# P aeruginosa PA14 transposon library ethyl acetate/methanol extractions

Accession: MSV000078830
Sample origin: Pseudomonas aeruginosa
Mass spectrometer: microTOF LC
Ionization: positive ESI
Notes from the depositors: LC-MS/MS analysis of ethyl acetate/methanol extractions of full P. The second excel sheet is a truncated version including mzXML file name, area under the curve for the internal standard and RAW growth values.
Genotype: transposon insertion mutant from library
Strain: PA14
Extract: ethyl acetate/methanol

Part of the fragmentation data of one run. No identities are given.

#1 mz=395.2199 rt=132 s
70.060:0.09 86.102:0.09 110.069:1.00 116.061:0.11 125.068:0.09 155.092:0.62 166.070:0.09 178.133:0.09 199.117:0.19 205.107:0.09 217.117:0.82 221.111:0.10 242.144:0.09 247.148:0.09 248.115:0.09 249.094:0.35 252.083:0.09 266.125:0.55 267.126:0.12 276.172:0.19 286.122:0.09 315.169:0.09

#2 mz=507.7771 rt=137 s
110.071:0.10 159.090:0.19 191.083:0.20 208.112:0.20 217.117:1.00 235.116:0.19 246.120:0.17 249.094:0.10 266.124:0.43 272.150:0.18 314.168:0.46 327.154:0.09 337.187:0.10 342.192:0.10 345.172:0.29 346.154:0.24 363.169:0.21 364.177:0.12 413.231:0.09 474.199:0.22 475.199:0.11 491.229:0.18

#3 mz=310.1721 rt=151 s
70.061:0.28 101.106:0.08 104.048:0.18 120.079:0.48 129.105:0.09 130.086:0.48 145.984:0.09 147.115:0.40 153.103:0.11 175.109:0.09 176.064:0.11 181.089:0.18 209.131:0.09 217.133:0.52 218.137:0.25 226.154:0.10 244.165:1.00 245.133:0.13 246.135:0.09 250.084:0.09 256.097:0.09 300.147:0.10

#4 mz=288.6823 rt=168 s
70.061:0.18 81.039:0.08 86.093:0.12 93.044:0.05 94.049:0.05 95.059:0.07 102.095:0.05 110.071:1.00 116.071:0.20 122.070:0.06 133.082:0.06 166.061:0.10 172.078:0.06 178.133:0.66 181.111:0.08 184.155:0.07 206.130:0.12 223.157:0.61 224.161:0.11 225.165:0.06 233.143:0.06 251.153:0.17

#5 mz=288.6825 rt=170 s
70.065:0.09 83.057:0.06 95.057:0.10 107.062:0.05 110.071:1.00 111.072:0.05 116.074:0.20 122.070:0.06 138.066:0.07 141.104:0.05 148.109:0.05 149.114:0.06 168.071:0.05 178.137:0.82 183.150:0.10 192.111:0.05 207.133:0.04 223.156:0.79 224.160:0.04 233.183:0.05 251.152:0.09 256.087:0.05

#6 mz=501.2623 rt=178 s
70.063:0.11 120.078:0.18 136.078:0.16 147.072:0.10 155.080:0.26 183.148:0.31 199.126:0.10 213.086:0.18 217.129:0.10 230.115:1.00 231.114:0.16 233.123:0.26 240.171:0.17 245.126:0.13 252.136:0.20 261.122:0.22 301.190:0.10 337.222:0.34 365.221:0.10 399.209:0.10 408.188:0.11 415.191:0.10

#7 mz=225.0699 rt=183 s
127.063:0.10 131.046:0.07 135.958:0.08 145.061:0.09 151.017:0.06 152.045:0.14 153.045:0.09 170.068:0.06 172.061:0.06 179.059:1.00 180.065:0.33 181.082:0.13 197.067:0.08 206.074:0.07 207.053:0.26 208.053:0.06

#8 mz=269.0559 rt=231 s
101.934:0.22 123.121:0.21 158.061:0.14 159.073:0.78 173.082:0.14 179.062:0.33 184.077:1.00 185.085:0.11 186.107:0.20 223.047:0.24

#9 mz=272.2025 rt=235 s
113.962:0.06 144.064:0.09 159.067:0.58 160.070:0.06 161.023:0.05 172.076:0.27 173.076:0.06 175.067:0.06 182.068:0.06 184.075:0.46 185.090:0.12 198.075:0.06 199.108:0.07 202.088:0.06 213.060:0.06 257.097:0.07 270.187:0.68 272.199:1.00

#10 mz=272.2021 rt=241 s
116.047:0.06 141.006:0.04 159.070:0.39 160.074:0.05 168.087:0.07 172.074:0.22 173.082:0.19 175.059:0.04 177.029:0.03 184.074:0.16 185.082:0.26 186.087:0.06 198.099:0.07 257.159:0.04 270.183:0.35 272.199:1.00

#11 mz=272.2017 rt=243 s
95.046:0.03 118.970:0.07 131.069:0.05 147.118:0.04 158.028:0.05 159.013:0.08 159.069:0.31 160.070:0.09 162.052:0.04 168.076:0.09 172.076:0.15 173.077:0.11 175.058:0.11 178.048:0.04 184.076:0.39 185.085:0.09 186.080:0.05 187.099:0.05 198.094:0.11 202.042:0.05 270.188:0.32 272.198:1.00

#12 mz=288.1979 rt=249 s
146.061:0.16 147.072:0.17 159.067:0.45 160.072:0.34 162.052:0.21 163.060:0.16 167.064:0.17 168.087:0.17 170.110:0.18 172.075:0.22 175.061:0.51 176.064:0.15 181.089:0.16 183.068:0.21 184.075:0.49 188.067:0.22 198.093:0.16 199.082:0.15 201.074:0.17 228.150:0.16 239.119:0.24 286.183:1.00

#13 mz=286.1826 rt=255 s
86.096:0.13 119.032:0.10 130.062:0.10 146.060:0.17 158.060:0.15 159.066:0.35 162.058:0.33 171.075:0.09 172.076:0.11 175.063:0.42 176.072:0.09 183.065:0.12 184.076:0.50 186.059:0.09 188.071:0.11 198.095:0.37 226.126:0.13 227.091:0.10 240.144:0.14 266.138:0.11 268.175:0.10 286.180:1.00

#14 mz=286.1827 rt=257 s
130.070:0.18 144.073:0.11 145.053:0.15 146.059:0.17 158.061:0.24 159.068:0.55 162.054:0.42 172.078:0.54 174.056:0.14 175.058:0.47 176.071:0.35 183.069:0.11 184.073:0.61 185.080:0.16 186.060:0.39 198.096:0.64 199.098:0.29 212.110:0.26 213.117:0.16 226.122:0.18 268.163:0.10 286.179:1.00

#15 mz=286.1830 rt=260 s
130.070:0.08 143.087:0.09 144.037:0.08 145.100:0.10 146.062:0.21 147.064:0.10 158.057:0.09 159.068:0.75 160.076:0.13 162.056:0.16 168.071:0.16 172.098:0.09 175.062:0.19 183.071:0.21 184.077:0.58 185.082:0.34 186.083:0.30 198.089:0.39 199.100:0.21 200.072:0.13 202.082:0.14 286.180:1.00

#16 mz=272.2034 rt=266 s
130.071:0.01 145.055:0.01 146.059:0.02 147.067:0.02 158.051:0.01 159.068:0.39 160.075:0.05 161.083:0.01 162.054:0.02 168.082:0.04 172.076:0.23 173.080:0.05 174.081:0.01 175.061:0.02 184.076:0.34 185.083:0.19 186.088:0.07 187.093:0.02 198.093:0.03 199.093:0.01 270.186:0.40 272.201:1.00

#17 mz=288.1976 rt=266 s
146.058:0.03 158.063:0.04 159.068:0.34 160.074:0.07 162.058:0.08 171.067:0.04 172.078:0.08 173.077:0.04 175.062:0.17 176.068:0.03 183.067:0.05 184.077:0.17 185.080:0.12 186.086:0.16 188.070:0.07 198.093:0.12 199.095:0.03 212.110:0.03 226.125:0.04 240.134:0.03 286.182:0.28 288.197:1.00

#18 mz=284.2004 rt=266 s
103.057:0.14 120.050:0.14 130.068:0.14 132.044:0.14 146.060:0.25 158.059:0.24 159.067:0.71 160.079:0.30 172.080:0.19 173.074:0.16 175.050:0.18 183.067:0.60 184.074:0.36 185.082:0.14 186.057:0.48 188.067:0.19 196.071:0.18 198.088:1.00 212.103:0.33 226.118:0.14 268.186:0.16 284.202:0.78

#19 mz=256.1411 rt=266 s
118.068:0.06 134.062:0.06 146.057:0.07 158.060:0.08 172.078:0.06 174.043:0.08 175.064:0.07 186.055:1.00 187.065:0.05 188.072:0.13 200.074:0.19 201.074:0.13 202.074:0.08 216.105:0.07

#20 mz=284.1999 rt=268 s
130.070:0.22 146.063:0.43 158.058:0.37 159.069:1.00 160.069:0.83 162.052:0.35 172.074:0.42 173.082:0.30 174.060:0.32 175.062:0.33 183.073:0.21 184.075:0.95 185.081:0.26 186.056:0.44 188.072:0.44 189.078:0.19 198.092:0.90 200.066:0.25 214.057:0.16 226.120:0.44 254.152:0.32 284.202:0.56

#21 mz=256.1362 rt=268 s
130.070:0.03 146.059:0.13 147.064:0.04 170.060:0.04 171.067:0.04 172.069:0.04 174.052:0.04 175.063:0.22 183.102:0.03 184.077:0.03 186.055:1.00 188.073:0.14 192.075:0.05 200.068:0.06 201.074:0.07 214.085:0.05 224.114:0.07 227.082:0.04 242.958:0.04

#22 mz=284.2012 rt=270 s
130.068:0.24 144.080:0.10 146.062:0.38 159.064:0.57 160.077:0.28 162.051:0.13 171.069:0.16 172.072:0.14 174.058:0.20 175.063:0.47 183.070:0.27 184.074:1.00 185.078:0.30 186.081:0.35 188.068:0.24 198.091:0.72 199.098:0.15 212.098:0.12 226.123:0.17 240.136:0.29 268.180:0.14 284.198:0.38

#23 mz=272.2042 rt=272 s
145.050:0.01 147.066:0.01 158.056:0.01 159.068:0.31 160.073:0.04 168.081:0.01 169.086:0.01 172.075:0.20 173.083:0.04 174.089:0.01 175.060:0.02 183.070:0.01 184.075:0.25 185.082:0.13 186.090:0.05 187.096:0.01 188.073:0.01 198.090:0.04 199.097:0.02 200.106:0.01 270.185:0.30 272.202:1.00

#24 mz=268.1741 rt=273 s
158.058:0.03 159.067:0.45 160.074:0.02 162.060:0.03 168.079:0.10 168.163:0.02 170.060:0.03 172.076:0.17 173.081:0.04 183.064:0.05 184.075:1.00 185.083:0.53 186.091:0.14 187.093:0.03 198.089:0.15 199.100:0.04

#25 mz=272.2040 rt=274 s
130.064:0.01 145.051:0.01 147.068:0.01 158.057:0.02 159.068:0.35 160.073:0.06 168.080:0.04 172.075:0.18 173.080:0.04 175.062:0.03 183.073:0.01 184.076:0.34 185.082:0.18 186.088:0.10 187.095:0.01 188.071:0.01 198.090:0.03 199.104:0.01 270.185:0.32 272.201:1.00

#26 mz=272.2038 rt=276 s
130.065:0.01 144.076:0.01 146.063:0.01 147.070:0.01 158.061:0.01 159.068:0.32 160.072:0.06 162.059:0.01 168.079:0.04 172.076:0.21 173.082:0.04 175.062:0.03 184.076:0.33 185.081:0.23 186.088:0.10 188.073:0.01 198.089:0.02 214.122:0.01 270.185:0.37 272.202:1.00

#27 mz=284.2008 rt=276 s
146.061:0.27 147.070:0.13 154.063:0.19 158.061:0.13 159.068:0.75 171.075:0.13 172.079:0.50 174.054:0.27 175.063:0.52 176.063:0.23 183.067:0.29 184.073:0.61 186.059:1.00 188.070:0.39 198.090:0.85 199.095:0.24 213.110:0.15 214.092:0.14 226.120:0.15 230.127:0.15 232.191:0.14 284.199:0.86

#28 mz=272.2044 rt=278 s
130.064:0.01 158.061:0.01 159.068:0.25 160.073:0.04 168.080:0.03 172.076:0.17 173.080:0.04 175.062:0.01 184.076:0.26 185.082:0.17 186.089:0.05 187.095:0.01 198.091:0.02 270.186:0.30 272.202:1.00

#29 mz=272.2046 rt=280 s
158.063:0.01 159.068:0.21 160.073:0.04 168.081:0.02 172.076:0.13 173.079:0.03 184.076:0.15 185.082:0.08 186.089:0.04 198.091:0.01 270.186:0.19 272.202:1.00

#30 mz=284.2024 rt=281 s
130.066:0.08 132.040:0.12 158.060:0.13 159.068:0.59 160.077:0.28 162.052:0.22 172.076:0.37 175.069:0.09 182.094:0.16 183.075:0.08 184.072:0.26 185.082:0.18 186.053:0.79 187.055:0.17 189.075:0.14 198.093:0.14 200.077:0.13 202.084:0.08 211.102:0.09 244.132:0.11 255.138:0.13 284.201:1.00

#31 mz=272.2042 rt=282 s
120.044:0.01 130.064:0.01 146.061:0.01 158.063:0.01 159.068:0.27 160.072:0.04 168.080:0.02 172.076:0.21 173.081:0.04 175.062:0.02 183.067:0.01 184.076:0.16 185.083:0.07 186.086:0.04 198.090:0.02 270.188:0.12 272.202:1.00

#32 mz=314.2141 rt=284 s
92.050:0.12 131.067:0.12 146.060:0.22 158.060:0.20 159.065:1.00 160.062:0.19 162.053:0.25 171.117:0.17 172.074:0.69 173.068:0.13 175.058:0.32 176.069:0.35 184.075:0.79 188.075:0.34 198.089:0.20 202.085:0.23 221.032:0.14 224.110:0.14 230.123:0.21 245.103:0.12 296.200:0.17 312.188:0.15

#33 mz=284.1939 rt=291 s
93.056:0.06 117.052:0.07 130.060:0.08 146.061:0.24 147.064:0.07 158.060:0.07 159.068:0.06 172.077:0.11 174.056:0.26 175.060:0.30 184.077:0.28 185.087:0.06 186.055:1.00 187.060:0.09 188.073:0.31 189.077:0.07 198.099:0.09 200.068:0.14 202.087:0.11 212.065:0.11 214.089:0.11 216.104:0.07

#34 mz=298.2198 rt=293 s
145.055:0.01 146.061:0.01 158.063:0.03 159.068:0.33 160.073:0.06 172.075:0.43 173.081:0.09 183.072:0.01 184.076:0.06 185.083:0.04 186.090:0.05 198.091:0.05 199.091:0.02 200.106:0.02 210.098:0.01 211.092:0.01 212.108:0.01 214.129:0.01 224.108:0.01 228.130:0.01 296.201:0.05 298.217:1.00

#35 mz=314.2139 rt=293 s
145.053:0.10 146.066:0.09 158.057:0.08 159.067:0.80 172.079:0.32 173.078:0.09 174.053:0.08 175.063:0.10 176.068:0.07 183.062:0.12 184.076:0.28 186.082:0.10 188.071:0.15 198.089:0.10 200.096:0.11 202.087:0.07 210.090:0.14 216.095:0.09 226.122:0.08 230.124:0.07 312.231:0.15 314.211:1.00

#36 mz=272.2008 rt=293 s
146.061:0.15 158.060:0.06 159.067:0.39 160.065:0.05 168.081:0.07 169.080:0.10 172.073:0.25 173.090:0.05 175.058:0.08 176.072:0.07 184.076:0.49 185.080:0.16 186.087:0.32 188.077:0.07 198.090:0.14 250.981:0.06 270.180:0.60 272.198:1.00

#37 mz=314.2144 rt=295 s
146.059:0.07 158.063:0.08 159.067:0.49 160.075:0.10 162.059:0.07 172.075:0.27 173.081:0.04 175.062:0.08 176.067:0.10 184.076:0.21 185.081:0.06 186.089:0.15 188.073:0.10 197.090:0.05 198.090:0.11 199.096:0.04 212.107:0.08 230.120:0.06 296.204:0.08 297.199:0.05 312.224:0.05 314.211:1.00

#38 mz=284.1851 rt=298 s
129.061:0.04 130.065:0.10 133.053:0.06 146.058:0.14 147.065:0.12 158.060:0.03 159.070:0.04 174.056:0.07 175.064:0.30 176.063:0.07 182.094:0.04 184.080:0.04 186.055:1.00 187.064:0.09 188.073:0.16 189.077:0.08 192.066:0.04 200.069:0.04 201.074:0.06 202.087:0.13 216.095:0.06 240.208:0.04

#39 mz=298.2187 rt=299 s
119.067:0.05 146.059:0.09 158.061:0.11 159.066:0.43 160.073:0.08 168.088:0.05 172.076:0.34 173.086:0.09 174.048:0.05 175.059:0.08 183.063:0.08 184.074:0.14 185.084:0.27 186.095:0.06 188.070:0.07 198.089:0.08 210.085:0.08 211.098:0.05 212.104:0.08 225.116:0.08 296.197:0.15 298.217:1.00

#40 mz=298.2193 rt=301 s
146.061:0.03 159.068:0.39 168.099:0.04 170.064:0.04 172.075:0.27 173.093:0.11 184.075:0.27 185.080:0.12 186.090:0.07 187.099:0.03 192.889:0.03 198.089:0.03 200.108:0.04 210.097:0.05 211.097:0.04 213.033:0.03 224.123:0.03 236.171:0.03 263.111:0.05 272.204:0.05 296.210:0.06 298.218:1.00

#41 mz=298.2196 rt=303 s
92.056:0.03 130.062:0.03 144.087:0.02 158.060:0.03 159.068:0.36 160.075:0.02 168.084:0.02 172.075:0.16 173.079:0.05 184.075:0.31 185.081:0.19 186.092:0.11 191.087:0.02 198.084:0.02 214.113:0.02 215.093:0.02 217.080:0.03 228.129:0.02 255.852:0.02 296.072:0.02 296.199:0.10 298.215:1.00

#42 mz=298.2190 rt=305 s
132.084:0.02 144.072:0.03 158.061:0.03 159.068:0.34 160.066:0.05 161.072:0.03 168.077:0.12 172.074:0.21 173.077:0.04 177.037:0.02 184.076:0.31 185.084:0.31 186.088:0.08 196.080:0.02 198.095:0.10 208.922:0.03 210.090:0.04 211.093:0.02 214.125:0.03 296.198:0.13 296.709:0.02 298.219:1.00

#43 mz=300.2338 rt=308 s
146.065:0.02 156.079:0.01 159.068:0.16 160.069:0.04 161.088:0.01 165.019:0.02 172.073:0.14 173.077:0.05 178.218:0.02 183.067:0.01 184.076:0.21 185.083:0.10 186.089:0.03 188.068:0.02 198.091:0.04 199.099:0.01 228.139:0.03 256.117:0.02 257.199:0.01 298.216:0.55 298.333:0.02 300.231:1.00

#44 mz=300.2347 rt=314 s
159.068:0.26 160.073:0.03 168.079:0.03 170.060:0.01 172.075:0.16 173.079:0.04 184.076:0.24 185.081:0.08 186.092:0.07 187.100:0.01 198.094:0.02 199.090:0.02 298.217:0.49 298.349:0.02 300.233:1.00

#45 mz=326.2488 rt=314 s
70.997:0.07 100.019:0.08 129.054:0.04 137.000:0.05 146.030:0.23 159.069:0.15 160.075:0.10 172.077:0.30 173.048:0.05 179.036:0.06 183.076:0.06 184.075:0.23 186.089:0.10 190.031:0.16 198.094:0.28 199.098:0.04 200.108:0.06 210.094:0.11 252.124:0.07 276.978:0.05 324.235:0.43 326.248:1.00

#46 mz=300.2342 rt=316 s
98.976:0.01 100.057:0.01 144.088:0.01 145.053:0.01 158.060:0.01 159.067:0.23 160.075:0.03 168.079:0.03 172.076:0.18 173.082:0.04 174.081:0.01 183.067:0.02 184.075:0.11 185.080:0.10 186.085:0.04 194.086:0.01 198.093:0.02 215.121:0.01 236.112:0.01 297.313:0.02 298.217:0.27 300.233:1.00

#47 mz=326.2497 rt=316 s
126.038:0.04 144.049:0.07 146.031:0.09 148.016:0.03 159.065:0.08 160.074:0.04 172.074:0.50 173.076:0.05 175.016:0.04 184.071:0.18 185.082:0.11 190.036:0.10 198.097:0.12 199.096:0.06 200.104:0.04 210.092:0.04 221.033:0.04 238.124:0.05 254.142:0.05 323.988:0.04 324.227:0.41 326.247:1.00

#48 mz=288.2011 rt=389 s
105.073:0.07 146.059:0.19 162.052:0.08 174.073:0.09 175.060:0.27 186.054:0.15 187.082:0.07 188.073:0.06 201.065:0.08 217.155:0.07 246.188:0.08 270.199:0.06 272.761:0.06 273.196:0.09 286.183:0.35 288.200:1.00

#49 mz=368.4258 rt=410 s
268.269:0.06 368.423:1.00

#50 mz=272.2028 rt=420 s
146.053:0.11 158.052:0.10 159.069:0.11 172.078:0.11 173.082:0.08 174.098:0.11 175.058:0.19 182.093:0.09 184.073:0.27 185.087:0.19 186.080:0.08 270.189:0.22 272.204:1.00

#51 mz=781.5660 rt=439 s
279.158:0.05 301.137:0.07 302.145:0.02 391.279:0.53 392.280:0.10 393.294:0.31 394.297:0.06 413.262:1.00 414.266:0.16 415.269:0.03

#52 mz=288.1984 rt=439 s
81.073:0.22 147.062:0.33 160.062:0.16 167.988:0.23 175.063:0.67 184.068:0.18 185.984:0.11 186.062:0.82 187.064:0.22 188.072:0.66 189.077:0.20 198.096:0.13 199.090:0.20 200.116:0.20 271.184:0.18 286.177:1.00

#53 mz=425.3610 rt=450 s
149.135:0.04 163.141:0.05 211.093:0.05 289.008:0.06 344.247:0.06 407.301:0.10 423.324:0.19 425.357:1.00

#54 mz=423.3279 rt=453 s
149.131:0.24 165.158:0.12 175.151:0.15 220.171:0.21 233.182:0.13 247.238:0.16 269.183:0.19 321.134:0.24 365.255:0.22 373.362:0.18 377.239:0.19 389.293:0.17 391.251:0.21 393.284:0.32 394.282:0.23 407.294:1.00 408.300:0.14 421.347:0.24 421.504:0.12

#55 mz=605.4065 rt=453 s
145.107:0.07 161.063:0.12 163.076:0.06 165.174:0.04 179.069:0.12 189.057:0.05 197.076:0.06 207.065:0.06 212.140:0.05 225.075:0.20 226.076:0.06 244.121:0.08 281.130:0.06 310.299:0.05 381.143:0.05 381.249:0.05 403.212:0.06 433.254:0.21 434.246:0.06 493.274:0.15 545.381:0.15 605.399:1.00

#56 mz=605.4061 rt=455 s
133.063:0.15 134.069:0.07 161.060:0.16 179.067:0.07 197.080:0.06 207.067:0.11 208.075:0.08 225.077:0.29 227.081:0.08 277.125:0.07 281.055:0.08 433.247:0.15 434.250:0.06 490.308:0.07 493.289:0.17 494.287:0.17 545.380:0.18 546.373:0.10 547.383:0.12 602.431:0.17 603.448:0.08 605.398:1.00

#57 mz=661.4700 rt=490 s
107.081:0.09 179.071:0.10 189.075:0.07 207.070:0.17 208.066:0.06 225.076:0.21 226.077:0.20 307.086:0.07 356.223:0.08 377.188:0.10 434.243:0.06 437.217:0.06 439.205:0.07 489.429:0.12 494.802:0.07 495.266:0.13 546.371:0.10 549.347:0.11 601.448:0.23 602.450:0.09 659.509:0.11 661.471:1.00

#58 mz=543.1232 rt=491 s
123.114:0.09 165.158:0.14 293.217:0.10 522.457:0.11 541.122:1.00 541.455:0.11
